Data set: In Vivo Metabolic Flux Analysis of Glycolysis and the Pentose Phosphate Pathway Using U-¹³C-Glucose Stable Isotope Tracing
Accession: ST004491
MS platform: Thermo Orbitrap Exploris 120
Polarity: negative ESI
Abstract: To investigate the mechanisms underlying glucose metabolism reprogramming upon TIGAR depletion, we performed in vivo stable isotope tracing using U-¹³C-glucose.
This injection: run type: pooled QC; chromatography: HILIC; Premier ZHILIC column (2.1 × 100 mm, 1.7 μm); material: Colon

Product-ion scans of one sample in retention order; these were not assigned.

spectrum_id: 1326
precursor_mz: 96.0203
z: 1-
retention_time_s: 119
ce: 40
msms:
  64.0315: 9
  77.9165: 10
  96.0205: 100

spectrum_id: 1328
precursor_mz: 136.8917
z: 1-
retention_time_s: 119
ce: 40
msms:
  66.0350: 4
  79.9577: 12
  80.9653: 8
  93.0458: 100
  136.8918: 77

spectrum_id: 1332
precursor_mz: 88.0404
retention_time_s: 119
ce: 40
msms:
  50.2454: 5
  88.0404: 100

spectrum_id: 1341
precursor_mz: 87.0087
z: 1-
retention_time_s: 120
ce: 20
msms:
  59.0139: 1
  87.0088: 100

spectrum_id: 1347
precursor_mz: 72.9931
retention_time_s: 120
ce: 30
msms:
  58.1101: 22
  72.9931: 100

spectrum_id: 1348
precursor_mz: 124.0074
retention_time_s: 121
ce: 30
msms:
  55.9057: 11
  79.9576: 45
  124.0070: 100

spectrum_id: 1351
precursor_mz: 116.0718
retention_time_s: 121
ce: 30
msms:
  99.9259: 100
  116.0717: 50

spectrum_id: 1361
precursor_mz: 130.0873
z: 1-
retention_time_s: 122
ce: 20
msms:
  88.0411: 5
  130.0875: 100

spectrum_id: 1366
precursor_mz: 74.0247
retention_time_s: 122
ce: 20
msms:
  66.7758: 5
  74.0248: 100

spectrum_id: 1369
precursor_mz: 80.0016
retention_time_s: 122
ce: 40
msms:
  55.2044: 3
  65.3576: 3
  80.0016: 100

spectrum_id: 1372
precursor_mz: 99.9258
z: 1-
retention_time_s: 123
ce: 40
msms:
  99.9259: 100

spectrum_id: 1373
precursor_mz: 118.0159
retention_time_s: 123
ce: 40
msms:
  66.0098: 7
  90.0100: 21
  94.0134: 2
  100.9260: 100
  118.0161: 63

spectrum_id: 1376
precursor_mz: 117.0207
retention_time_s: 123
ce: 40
msms:
  99.9259: 100

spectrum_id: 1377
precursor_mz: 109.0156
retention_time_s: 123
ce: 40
msms:
  66.0099: 11
  109.0156: 100

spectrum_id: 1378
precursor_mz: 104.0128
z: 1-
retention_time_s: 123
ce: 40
msms:
  73.7218: 6
  104.0129: 100

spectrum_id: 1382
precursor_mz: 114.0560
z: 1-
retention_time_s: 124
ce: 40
msms:
  60.1703: 22
  97.9315: 90
  114.0562: 100

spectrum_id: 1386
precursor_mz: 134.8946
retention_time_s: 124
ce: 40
msms:
  66.0098: 10
  92.0261: 8
  93.0207: 5
  93.0347: 7
  99.9259: 4
  108.0316: 6
  120.0220: 4
  134.8948: 100

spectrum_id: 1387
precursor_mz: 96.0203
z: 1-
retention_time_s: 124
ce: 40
msms:
  69.0090: 3
  69.2216: 2
  96.0204: 100

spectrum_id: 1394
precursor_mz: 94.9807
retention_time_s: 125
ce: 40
msms:
  65.9291: 13
  76.9700: 67
  94.9808: 100

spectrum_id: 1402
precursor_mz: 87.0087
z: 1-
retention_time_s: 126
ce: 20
msms:
  59.5348: 3
  73.3956: 3
  87.0090: 100

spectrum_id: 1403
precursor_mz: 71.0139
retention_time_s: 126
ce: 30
msms:
  59.0989: 4
  71.0139: 100

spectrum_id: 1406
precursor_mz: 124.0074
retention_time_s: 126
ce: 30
msms:
  79.9574: 31
  124.0073: 100

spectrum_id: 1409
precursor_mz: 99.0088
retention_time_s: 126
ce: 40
msms:
  71.0139: 100
  99.0089: 33

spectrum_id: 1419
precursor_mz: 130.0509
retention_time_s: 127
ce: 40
msms:
  68.9464: 100

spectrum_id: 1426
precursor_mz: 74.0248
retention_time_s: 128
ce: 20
msms:
  56.3742: 8
  74.0248: 100

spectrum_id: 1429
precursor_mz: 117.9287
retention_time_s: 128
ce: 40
msms:
  59.0139: 3
  60.0172: 2
  66.0097: 1
  71.0900: 1
  90.0098: 4
  100.9260: 22
  108.0077: 1
  117.9288: 100

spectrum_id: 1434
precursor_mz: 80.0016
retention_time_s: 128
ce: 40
msms:
  51.7257: 3
  52.1429: 3
  57.2819: 3
  60.5117: 3
  80.0016: 100

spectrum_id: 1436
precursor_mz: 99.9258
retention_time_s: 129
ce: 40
msms:
  67.0744: 3
  99.9259: 100

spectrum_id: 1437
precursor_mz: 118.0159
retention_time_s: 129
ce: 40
msms:
  59.0137: 6
  66.0097: 6
  90.0098: 18
  100.9260: 100
  101.9243: 5
  118.0159: 56

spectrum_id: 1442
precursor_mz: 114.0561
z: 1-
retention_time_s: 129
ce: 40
msms:
  68.9960: 21
  85.3333: 21
  97.9318: 66
  114.0561: 100

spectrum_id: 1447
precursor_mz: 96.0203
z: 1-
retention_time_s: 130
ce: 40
msms:
  50.7307: 3
  68.0142: 3
  96.0203: 100

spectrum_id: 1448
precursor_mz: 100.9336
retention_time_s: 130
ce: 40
msms:
  55.0191: 10
  73.0297: 8
  83.0144: 7
  100.9339: 100

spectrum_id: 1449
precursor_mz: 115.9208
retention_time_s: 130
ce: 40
msms:
  70.0301: 4
  76.9434: 4
  99.9257: 73
  115.9207: 100

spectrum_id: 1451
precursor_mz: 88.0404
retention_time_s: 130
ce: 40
msms:
  73.0564: 5
  88.0405: 100

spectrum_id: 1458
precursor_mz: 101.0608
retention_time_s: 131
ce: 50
msms:
  55.0190: 39
  101.0611: 100

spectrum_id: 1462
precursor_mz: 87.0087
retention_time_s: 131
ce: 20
msms:
  87.0035: 100
  87.0091: 62
  87.0452: 11

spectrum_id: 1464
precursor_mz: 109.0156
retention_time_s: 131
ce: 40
msms:
  66.0097: 12
  109.0157: 100

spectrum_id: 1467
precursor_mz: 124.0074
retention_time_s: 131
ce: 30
msms:
  79.9577: 37
  86.0953: 8
  124.0073: 100

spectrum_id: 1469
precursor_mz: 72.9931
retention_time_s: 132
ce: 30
msms:
  72.9931: 6
  73.0296: 100

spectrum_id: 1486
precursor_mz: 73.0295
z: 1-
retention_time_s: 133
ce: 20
msms:
  73.5187: 100

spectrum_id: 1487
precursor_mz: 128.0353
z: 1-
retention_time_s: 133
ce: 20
msms:
  84.0537: 11
  86.0335: 14
  101.0442: 13
  122.8599: 11
  128.0356: 100

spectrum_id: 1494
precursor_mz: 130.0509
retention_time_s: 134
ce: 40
msms:
  82.0663: 51
  84.0819: 100
  130.0547: 71

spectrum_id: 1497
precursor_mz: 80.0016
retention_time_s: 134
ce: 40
msms:
  65.6465: 2
  80.0017: 100

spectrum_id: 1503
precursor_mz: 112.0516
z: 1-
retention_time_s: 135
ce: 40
msms:
  50.9828: 100

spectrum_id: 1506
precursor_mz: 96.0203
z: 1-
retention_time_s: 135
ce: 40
msms:
  96.0095: 27
  96.0203: 100

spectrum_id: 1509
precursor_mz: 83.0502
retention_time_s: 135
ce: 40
msms:
  82.9539: 31
  83.0131: 73
  83.0252: 100
  83.0506: 45

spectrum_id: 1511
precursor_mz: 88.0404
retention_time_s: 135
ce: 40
msms:
  54.5355: 4
  61.0867: 4
  78.1169: 4
  81.3311: 4
  88.0404: 100

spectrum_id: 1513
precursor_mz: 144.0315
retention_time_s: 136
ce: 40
msms:
  61.9884: 5
  117.0210: 14
  144.0318: 100

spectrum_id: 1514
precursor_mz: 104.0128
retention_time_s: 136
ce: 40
msms:
  57.0347: 10
  58.0381: 13
  99.9264: 5
  104.0129: 100

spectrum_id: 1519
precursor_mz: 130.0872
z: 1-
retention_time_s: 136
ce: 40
msms:
  59.4842: 100

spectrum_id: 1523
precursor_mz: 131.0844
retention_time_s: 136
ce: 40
msms:
  85.0852: 100

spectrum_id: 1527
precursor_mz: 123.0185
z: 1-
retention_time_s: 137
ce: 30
msms:
  52.8566: 23
  79.9576: 100
  92.8230: 29
  93.8138: 30
  117.3259: 22

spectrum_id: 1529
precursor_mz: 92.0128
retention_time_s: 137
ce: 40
msms:
  62.9803: 18
  65.0147: 63
  66.0098: 100

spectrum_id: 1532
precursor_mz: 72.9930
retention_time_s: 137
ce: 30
msms:
  72.9932: 8
  73.0295: 100

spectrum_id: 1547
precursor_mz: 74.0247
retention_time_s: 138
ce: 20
msms:
  74.0248: 100
  74.0332: 17

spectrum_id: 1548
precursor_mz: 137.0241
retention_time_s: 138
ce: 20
msms:
  66.0096: 2
  79.9573: 3
  80.9649: 2
  93.0458: 100

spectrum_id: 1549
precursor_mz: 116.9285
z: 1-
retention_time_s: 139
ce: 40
msms:
  66.0099: 5
  74.0248: 14
  90.0097: 42
  96.1201: 5
  100.9260: 100

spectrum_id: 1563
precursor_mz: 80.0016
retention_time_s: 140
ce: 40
msms:
  79.4128: 2
  79.9576: 21
  80.0017: 100

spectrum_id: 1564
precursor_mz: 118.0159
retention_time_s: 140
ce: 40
msms:
  57.0537: 2
  66.0096: 4
  74.0247: 4
  89.9523: 2
  90.0101: 22
  100.9260: 100
  118.0160: 64

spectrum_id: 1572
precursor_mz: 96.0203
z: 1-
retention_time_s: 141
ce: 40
msms:
  50.9414: 3
  96.0203: 100
